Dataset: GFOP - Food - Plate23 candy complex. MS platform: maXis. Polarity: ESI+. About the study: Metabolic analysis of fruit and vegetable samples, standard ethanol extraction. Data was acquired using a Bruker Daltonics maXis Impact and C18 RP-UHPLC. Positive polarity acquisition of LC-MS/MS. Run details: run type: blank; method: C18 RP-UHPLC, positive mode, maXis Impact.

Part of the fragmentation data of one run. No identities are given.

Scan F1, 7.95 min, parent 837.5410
577.5190 | 1000
578.5244 | 438
780.5541 | 238
575.5034 | 188
781.5530 | 135
721.4749 | 129
146.9805 | 114
576.5134 | 99
597.4866 | 80
265.2535 | 71
579.5256 | 69
722.4855 | 61
247.2401 | 49
109.1023 | 47
313.2770 | 43
135.1175 | 41
239.2390 | 38
598.4957 | 37
651.5280 | 36
782.5589 | 35
107.0884 | 35
81.0719 | 33
783.5799 | 33
240.2431 | 32
503.3447 | 32
578.4280 | 31
578.2434 | 29

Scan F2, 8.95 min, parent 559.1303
559.1300 | 1000
357.0680 | 219
223.0634 | 130
225.0596 | 118
301.0607 | 116
300.0611 | 68
356.0689 | 62
299.0624 | 60
226.0446 | 54
358.0666 | 48
224.0645 | 43
287.0057 | 43
227.0397 | 41
373.0988 | 41
285.0098 | 38
355.0781 | 38
286.0117 | 34
283.0527 | 30
361.0255 | 23
371.1052 | 21
288.0140 | 20
223.0318 | 19
167.0593 | 18
359.0693 | 16
267.9995 | 15

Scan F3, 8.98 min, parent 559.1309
559.1309 | 1000
357.0681 | 203
299.0657 | 118
301.0612 | 116
225.0506 | 113
285.0082 | 80
356.0723 | 79
300.0646 | 78
224.0669 | 71
355.0730 | 69
223.0651 | 67
227.0398 | 66
302.0658 | 64
226.0418 | 53
358.0701 | 52
287.0065 | 51
374.0984 | 49
373.1083 | 44

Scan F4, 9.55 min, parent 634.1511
634.1519 | 1000
223.0620 | 132
356.0699 | 113
283.2654 | 109
358.0766 | 100
301.0608 | 83
357.0701 | 78
287.0091 | 73
311.2898 | 70
225.0607 | 67
359.0637 | 67
288.0113 | 63
283.2413 | 50
167.0536 | 48

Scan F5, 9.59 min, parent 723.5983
723.6009 | 1000
184.0735 | 718
601.5209 | 67
185.0742 | 56
579.5192 | 49
599.5009 | 45
623.4905 | 42
600.5121 | 40
721.4727 | 35
135.1166 | 30
625.5040 | 27
720.5505 | 27
721.5524 | 27
306.2812 | 26

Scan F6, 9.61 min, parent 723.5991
184.0735 | 1000
723.6010 | 674
720.5456 | 107
601.5178 | 99
185.0767 | 96
306.2767 | 56
579.5238 | 55
721.4863 | 54
624.5172 | 54
599.5052 | 52
721.5594 | 50
602.5293 | 43
623.5091 | 40

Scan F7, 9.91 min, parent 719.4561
184.0734 | 1000
577.5170 | 851
578.5231 | 338
575.5046 | 330
599.5027 | 238
621.4849 | 228
576.5124 | 190
622.4881 | 160
579.5295 | 145
265.2506 | 129
601.5151 | 129
623.4896 | 117
717.4438 | 100
624.5006 | 91
603.5367 | 89
625.5161 | 89
600.5051 | 84
135.1176 | 82
602.5239 | 80
601.5567 | 69
120.9651 | 64
239.2392 | 64
306.2771 | 64
282.2748 | 55

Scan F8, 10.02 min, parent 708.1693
708.1707 | 1000
357.0688 | 118
356.0709 | 90
225.0620 | 66
355.0715 | 65
358.0728 | 61
361.0326 | 57
223.0634 | 56
301.0571 | 48
184.0726 | 41
359.0336 | 39
360.0291 | 34
299.0619 | 34
362.0312 | 34
224.0596 | 31
300.0615 | 31
287.0090 | 28
372.0999 | 27
359.0673 | 27
167.0561 | 27
285.0118 | 27
373.1001 | 24
302.0531 | 23
374.1000 | 22
431.0892 | 22
227.0422 | 21
226.0480 | 18
371.0944 | 17
430.0913 | 17
286.0089 | 17
149.0462 | 16
283.0455 | 15
288.0084 | 14
297.0815 | 13
298.0884 | 13
269.0037 | 13

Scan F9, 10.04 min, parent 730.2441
184.0733 | 1000
727.9741 | 127
359.0254 | 103
727.4813 | 102
591.5393 | 76
185.0756 | 66
728.4670 | 60
600.5093 | 46

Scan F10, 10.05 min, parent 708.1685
708.1691 | 1000
357.0703 | 120
299.0622 | 82
356.0709 | 76
223.0643 | 74
360.0285 | 70
301.0571 | 65
361.0264 | 64
355.0724 | 59
184.0757 | 56
287.0070 | 50
362.0261 | 50
358.0662 | 49
285.0081 | 49
359.0337 | 47
373.1038 | 45
300.0634 | 39
225.0505 | 37
224.0669 | 31
302.0617 | 31
432.0936 | 28
359.0751 | 27
374.0994 | 27
226.0444 | 25
431.0899 | 25
430.0892 | 23
73.0457 | 22
288.0059 | 22
371.1033 | 21
167.0548 | 20
372.1030 | 20
344.0181 | 20

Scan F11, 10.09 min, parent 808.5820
146.9807 | 1000
184.0733 | 658
808.5838 | 584
749.5114 | 479
625.5134 | 408
603.5340 | 239
750.5153 | 229
626.5195 | 170
806.5713 | 139
623.4989 | 120
604.5377 | 116
747.4937 | 115
86.0957 | 113
748.4908 | 112
624.5049 | 89
601.5236 | 89
207.9960 | 59
467.2464 | 56
164.9906 | 54
751.5191 | 42
749.4307 | 41
147.9858 | 38
575.5060 | 33
806.5153 | 30
727.4717 | 29

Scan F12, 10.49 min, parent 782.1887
184.0733 | 1000
782.1880 | 545
357.0690 | 81
355.0706 | 60
356.0710 | 53
185.0767 | 45
299.0620 | 42
358.0665 | 42
301.0596 | 34
223.0630 | 30
300.0656 | 29
359.0289 | 28
361.0249 | 27
360.0286 | 27
285.0092 | 25
373.1013 | 25
371.1004 | 22

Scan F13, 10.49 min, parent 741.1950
299.0617 | 1000
359.0287 | 508
167.0552 | 355
239.0947 | 317
415.0379 | 299
300.0624 | 263
149.0443 | 216
355.0680 | 215
225.0441 | 191
360.0286 | 187
344.9749 | 142
301.0576 | 128
281.0504 | 121
429.0919 | 116
361.0263 | 90
416.0369 | 87
285.0094 | 85
356.0707 | 83
341.0182 | 78
603.5394 | 74
221.0842 | 69
417.0350 | 60
503.1093 | 57
147.0649 | 52
430.0909 | 51
241.0959 | 50
240.0959 | 49
226.0440 | 46
357.0666 | 43
91.0576 | 39
168.0547 | 39
150.0421 | 36
345.9756 | 34
342.0182 | 31
73.0460 | 30
504.1116 | 30

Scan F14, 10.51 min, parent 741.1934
299.0622 | 1000
359.0287 | 594
167.0549 | 386
239.0949 | 354
300.0631 | 293
225.0430 | 279
415.0367 | 268
149.0448 | 260
355.0696 | 202
360.0271 | 155
344.9751 | 141
281.0518 | 136
301.0606 | 135
361.0271 | 109
285.0072 | 103
429.0939 | 103
341.0146 | 92
416.0370 | 90
240.0968 | 83
73.0473 | 81
356.0670 | 79
417.0383 | 76
147.0648 | 68
503.1012 | 66
603.5340 | 57
357.0706 | 53
226.0457 | 53
221.0859 | 52
91.0571 | 51
241.0914 | 49
150.0434 | 49
184.0725 | 48
345.9825 | 44
505.1084 | 41
604.5391 | 40
282.0524 | 40

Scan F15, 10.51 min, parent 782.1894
184.0734 | 1000
782.1871 | 413
357.0688 | 55
355.0701 | 49
356.0693 | 45
361.0265 | 33
299.0622 | 33
185.0767 | 32
223.0645 | 31
301.0593 | 29
358.0699 | 26
359.0301 | 24
300.0634 | 24
373.0956 | 23
125.0015 | 20

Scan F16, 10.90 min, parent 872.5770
872.5768 | 1000
184.0748 | 108
701.5687 | 79
869.7524 | 63
575.5008 | 42
115.0749 | 41
703.5880 | 41

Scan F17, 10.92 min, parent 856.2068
856.2068 | 1000
357.0674 | 279
355.0697 | 252
356.0693 | 183
299.0606 | 168
358.0678 | 122
361.0277 | 117
373.0990 | 113
300.0630 | 91
371.1006 | 87
372.1019 | 87
359.0312 | 85
360.0270 | 85
301.0591 | 82
431.0867 | 74
224.0640 | 67
285.0112 | 55
362.0250 | 55
223.0631 | 54
447.1183 | 53
225.0453 | 51
429.0856 | 51
374.0953 | 49
432.0839 | 41
446.1205 | 39
430.0893 | 38
287.0059 | 37
286.0129 | 32
375.0897 | 32
281.0505 | 30
167.0554 | 29
448.1212 | 29
853.7324 | 27
149.0451 | 26
445.1202 | 25
298.0853 | 24

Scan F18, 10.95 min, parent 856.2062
856.2072 | 1000
355.0711 | 304
357.0684 | 292
356.0703 | 237
361.0269 | 159
299.0600 | 153
373.0996 | 140
358.0685 | 115
301.0595 | 111
300.0637 | 104
223.0623 | 93
360.0293 | 85
285.0088 | 82
371.1027 | 81
431.0866 | 78
429.0862 | 77
359.0281 | 76
372.1007 | 72
359.0650 | 62
224.0630 | 61
287.0085 | 58
167.0572 | 57
432.0862 | 56
430.0893 | 55
225.0582 | 54
374.1009 | 50
447.1187 | 47
362.0240 | 46
853.7286 | 42
297.0856 | 40
227.0404 | 39
343.0093 | 38
286.0119 | 36
448.1113 | 34
281.0489 | 29
302.0629 | 29

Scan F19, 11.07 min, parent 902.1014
902.1011 | 1000
649.4221 | 45
417.2430 | 38
87.0438 | 37

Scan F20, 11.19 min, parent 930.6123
930.6158 | 1000
765.4974 | 54
707.4620 | 45
475.2809 | 43
533.3273 | 41
576.5061 | 39
603.5356 | 38
359.1986 | 36
649.4122 | 35
591.3536 | 34
575.5062 | 34
928.6596 | 33
577.5164 | 32

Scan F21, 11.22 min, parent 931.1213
931.1194 | 1000
475.2837 | 36
765.4879 | 36
928.6392 | 34
823.5327 | 30
928.1498 | 28

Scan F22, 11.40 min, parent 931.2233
929.2261 | 1000
931.2232 | 700
357.0682 | 162
355.0714 | 110
356.0714 | 110
358.0684 | 85
373.1018 | 60
374.0953 | 54
431.0883 | 53
372.1028 | 53
299.0610 | 53
223.0622 | 51
360.0269 | 51
432.0889 | 48
361.0301 | 47
301.0603 | 47
371.1030 | 47
359.0258 | 39
359.0629 | 34
430.0908 | 32
300.0710 | 29
429.0882 | 28
225.0602 | 26
447.1223 | 24
167.0547 | 20

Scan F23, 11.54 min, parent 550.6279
550.6292 | 1000
282.3116 | 39

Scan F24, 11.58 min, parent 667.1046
667.1044 | 1000
311.2929 | 88
651.4368 | 75
417.2498 | 63
622.0223 | 59
423.2633 | 47
664.4585 | 46

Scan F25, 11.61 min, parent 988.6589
988.6594 | 1000
591.3782 | 40

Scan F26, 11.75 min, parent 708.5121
607.3912 | 1000
551.3272 | 963
663.4554 | 936
495.2666 | 682
608.3942 | 510
664.4592 | 417
552.3314 | 295
496.2675 | 220
439.2075 | 119
665.4606 | 90
553.3293 | 87
609.3958 | 82
497.2727 | 49
708.5127 | 44

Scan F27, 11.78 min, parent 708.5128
607.3919 | 1000
551.3297 | 937
663.4542 | 853
495.2660 | 686
608.3945 | 403
664.4579 | 395
552.3347 | 344
496.2709 | 225
439.2047 | 138
609.3999 | 92
553.3312 | 78
665.4611 | 62
497.2701 | 42
440.2067 | 40
708.5198 | 20

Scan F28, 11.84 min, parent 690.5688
690.5726 | 1000
687.1211 | 463
687.4509 | 456
411.3458 | 419
687.7998 | 161
433.3251 | 155
688.4486 | 139
461.3544 | 124
439.3843 | 116
551.5069 | 111
686.7870 | 101
109.0994 | 99
524.4819 | 90
412.3471 | 86

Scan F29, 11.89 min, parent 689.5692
689.5731 | 1000
686.4484 | 616
686.7905 | 254
687.4460 | 228
687.1233 | 171
686.1172 | 156
411.3456 | 123
439.3862 | 63
433.3330 | 60
575.4945 | 47
687.7962 | 46
412.3516 | 40
573.4915 | 31
671.1094 | 29

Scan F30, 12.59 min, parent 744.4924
744.4926 | 1000
741.6284 | 70
729.4920 | 64
